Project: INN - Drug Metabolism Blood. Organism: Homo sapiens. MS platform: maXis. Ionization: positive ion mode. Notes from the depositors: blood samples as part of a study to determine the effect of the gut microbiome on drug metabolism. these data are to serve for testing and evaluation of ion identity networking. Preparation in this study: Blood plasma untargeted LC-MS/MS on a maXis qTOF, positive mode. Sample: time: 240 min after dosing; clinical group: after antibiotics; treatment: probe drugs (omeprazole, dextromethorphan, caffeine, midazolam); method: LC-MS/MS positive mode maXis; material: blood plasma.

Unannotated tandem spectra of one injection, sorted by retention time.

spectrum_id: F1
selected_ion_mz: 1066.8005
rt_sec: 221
mz_array: [84.0442,223.1074,274.0941,288.1564,289.1605,366.1434,416.2156,864.5003,1040.0754,1047.7797]
intensity_array: [37.9,31.2,52.7,100.0,35.7,37.9,29.6,33.4,36.6,28.6]

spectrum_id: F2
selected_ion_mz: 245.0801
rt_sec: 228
mz_array: [79.1082,115.9656,124.0856,177.0848,185.1017,229.8815,238.9244,239.0360,245.0804]
intensity_array: [7.9,6.2,11.5,5.1,4.5,6.8,5.9,3.0,100.0]

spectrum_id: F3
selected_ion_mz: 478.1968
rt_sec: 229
mz_array: [269.1336,297.1256,372.1918,374.2170,390.1760,450.1906,451.2096,461.2126,475.0813,478.1973]
intensity_array: [12.5,38.6,12.8,10.2,10.2,12.8,30.0,10.9,13.1,100.0]

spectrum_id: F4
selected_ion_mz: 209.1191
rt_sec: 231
mz_array: [121.0320,135.0439,139.0381,153.0589,154.0654,155.0675,209.1202]
intensity_array: [10.1,15.3,26.0,7.0,8.9,7.3,100.0]

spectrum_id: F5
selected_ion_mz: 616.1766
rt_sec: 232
mz_array: [232.9251,424.2411,444.7066,446.8842,498.1514,499.1434,557.1600,558.1676,614.1799,616.1770]
intensity_array: [7.0,5.8,6.7,6.1,14.4,7.3,52.8,10.6,11.8,100.0]

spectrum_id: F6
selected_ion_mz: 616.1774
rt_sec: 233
mz_array: [266.9280,483.1269,498.1536,499.1514,556.1709,557.1652,558.1675,559.1589,614.1859,616.1786]
intensity_array: [1.2,1.2,8.6,1.5,1.4,15.2,7.9,1.8,10.1,100.0]

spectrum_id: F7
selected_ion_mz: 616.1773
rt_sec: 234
mz_array: [496.1523,497.1366,498.1523,499.1505,555.1641,557.1629,558.1666,559.1707,614.1812,616.1780]
intensity_array: [0.6,0.8,6.3,3.0,0.9,15.7,6.1,0.8,8.1,100.0]

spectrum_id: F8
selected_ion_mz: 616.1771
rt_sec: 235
mz_array: [496.1601,497.1413,498.1505,499.1541,555.1687,557.1630,558.1676,559.1729,614.1788,616.1769]
intensity_array: [0.8,0.5,6.5,1.9,1.9,15.5,5.7,0.9,6.7,100.0]

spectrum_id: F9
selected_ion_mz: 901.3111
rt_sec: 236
mz_array: [557.1624,614.1743,616.1752,617.1786,618.1900,634.1851,837.0105,880.8927,883.4640,891.4111]
intensity_array: [7.5,6.6,100.0,43.0,10.2,7.0,6.1,9.0,7.0,7.0]

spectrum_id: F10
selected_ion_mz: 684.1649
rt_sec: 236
mz_array: [521.1380,541.1854,594.1652,595.1794,626.1611,633.2606,656.1733,657.1703,658.1770,684.1693]
intensity_array: [14.6,12.6,11.7,21.6,15.3,11.4,100.0,56.3,11.9,12.6]

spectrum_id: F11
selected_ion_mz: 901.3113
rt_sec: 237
mz_array: [204.0885,610.9857,616.1727,617.1791,618.1724,808.0939,814.7119,870.1116,871.3185,896.2319]
intensity_array: [13.5,12.1,100.0,62.5,12.3,11.9,12.1,13.5,13.7,14.9]

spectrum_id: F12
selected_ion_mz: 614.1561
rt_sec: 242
mz_array: [325.1223,496.1642,498.1435,499.1550,528.1555,557.1656,558.1664,572.1562,573.1608,614.1582]
intensity_array: [16.9,23.4,23.4,34.1,12.2,100.0,36.0,33.6,22.2,82.3]

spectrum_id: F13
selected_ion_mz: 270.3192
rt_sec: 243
mz_array: [114.1021,141.0580,166.0585,186.2239,208.0770,211.0994,229.0046,254.2866,270.3195]
intensity_array: [12.9,10.2,6.2,13.5,12.1,9.7,8.4,11.6,100.0]

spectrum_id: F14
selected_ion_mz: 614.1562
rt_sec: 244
mz_array: [386.1901,485.1404,497.1518,498.1531,499.1499,528.1523,555.1678,557.1617,572.1539,573.1530]
intensity_array: [30.9,32.8,27.4,71.6,57.8,44.1,25.0,100.0,99.5,69.1]

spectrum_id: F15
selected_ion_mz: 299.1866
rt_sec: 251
mz_array: [120.0891,212.9434,222.8824,233.9132,234.9083,239.0288,251.9115,252.8737,276.9488,299.1865]
intensity_array: [10.2,8.1,8.3,8.9,8.6,9.6,17.7,7.8,12.0,100.0]

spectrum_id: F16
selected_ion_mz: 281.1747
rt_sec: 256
mz_array: [93.0686,162.0124,174.9113,211.9204,218.8704,223.1333,236.8794,247.0264,259.0883,281.1748]
intensity_array: [9.5,7.8,9.3,6.9,11.4,8.8,8.6,7.4,13.3,100.0]

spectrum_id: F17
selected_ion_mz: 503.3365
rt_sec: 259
mz_array: [174.1365,192.1518,284.0967,290.8899,290.9337,337.2351,361.2852,434.8701,501.3111,503.3323]
intensity_array: [13.1,11.3,11.7,13.1,11.7,23.0,11.0,14.4,14.4,100.0]

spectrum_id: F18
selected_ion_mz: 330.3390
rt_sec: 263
mz_array: [195.1762,236.8570,295.1538,304.8523,321.8681,330.3413]
intensity_array: [11.1,6.5,5.9,9.9,6.2,100.0]

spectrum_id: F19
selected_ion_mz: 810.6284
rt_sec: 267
mz_array: [122.0687,184.0734,227.1200,618.7039,688.9976,756.4053,768.8345,771.3664,783.2687,807.9760]
intensity_array: [9.8,100.0,9.3,10.6,11.6,17.6,9.8,10.1,10.8,15.1]

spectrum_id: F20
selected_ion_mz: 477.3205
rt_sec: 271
mz_array: [216.9220,316.8606,373.2993,399.3322,415.2784,425.3141,428.2816,454.1514,475.3017,477.3170]
intensity_array: [7.7,7.7,7.2,11.4,8.1,8.3,7.7,7.2,12.5,100.0]

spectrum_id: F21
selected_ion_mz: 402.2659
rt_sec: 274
mz_array: [158.1009,184.8847,193.0526,198.1297,283.2653,356.2557,368.0046,372.8155,386.2701,402.2649]
intensity_array: [10.7,10.0,11.9,13.2,16.0,9.8,13.0,9.4,8.7,100.0]

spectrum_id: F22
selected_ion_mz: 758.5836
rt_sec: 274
mz_array: [130.9426,184.0753,185.0771,205.0913,327.1598,369.0021,601.0343,617.3074,619.2401,654.3571]
intensity_array: [8.2,100.0,8.5,9.0,7.7,10.2,8.0,8.0,7.3,12.3]

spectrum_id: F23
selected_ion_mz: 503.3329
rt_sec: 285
mz_array: [125.1326,209.1195,281.1708,289.1808,313.2861,423.2156,443.2075,455.2648,501.3127,503.3308]
intensity_array: [13.8,13.8,13.2,13.5,14.7,10.7,11.0,11.0,15.6,100.0]

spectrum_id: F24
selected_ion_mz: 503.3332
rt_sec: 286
mz_array: [148.0607,226.0199,249.0448,284.1943,328.1803,423.2077,425.2021,460.3468,501.3143,503.3358]
intensity_array: [9.7,10.0,9.4,13.2,11.6,14.3,12.1,11.6,30.5,100.0]

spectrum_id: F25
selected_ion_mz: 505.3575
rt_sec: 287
mz_array: [179.1055,249.1943,283.1889,289.1734,331.2296,423.2025,461.2415,487.3521,503.3371,505.3516]
intensity_array: [15.6,13.0,15.9,12.7,13.8,60.5,17.2,13.5,100.0,74.8]

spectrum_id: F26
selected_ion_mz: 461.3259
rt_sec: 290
mz_array: [131.0866,295.2351,399.3306,409.3154,411.3257,427.3260,445.3319,459.2381,459.3088,461.3226]
intensity_array: [14.6,13.7,23.4,25.8,26.0,25.5,39.0,15.1,44.1,100.0]

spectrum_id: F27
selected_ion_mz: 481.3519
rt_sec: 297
mz_array: [260.1427,317.2447,339.2547,340.2571,361.2741,427.3245,429.3213,465.3568,479.3680,481.3506]
intensity_array: [15.0,15.6,60.7,25.2,16.3,15.3,18.2,20.4,54.3,100.0]

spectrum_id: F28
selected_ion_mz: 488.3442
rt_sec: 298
mz_array: [291.2299,299.2594,315.2863,331.1937,405.3880,422.3736,467.3732,485.3214,486.3229,488.3455]
intensity_array: [14.9,14.1,14.1,14.6,14.1,17.0,14.6,51.6,28.7,100.0]

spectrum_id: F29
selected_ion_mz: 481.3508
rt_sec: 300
mz_array: [291.2380,317.2455,339.2498,403.3597,423.3483,431.3549,467.3795,479.3154,479.3669,481.3497]
intensity_array: [6.9,5.1,18.9,6.0,4.5,5.8,5.3,4.7,11.8,100.0]

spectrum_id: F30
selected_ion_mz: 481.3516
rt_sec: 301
mz_array: [299.2621,337.2442,339.2518,347.2514,431.3582,465.3600,467.3686,479.3351,479.3721,481.3509]
intensity_array: [3.4,4.4,9.6,3.8,3.5,5.2,3.5,13.2,6.1,100.0]
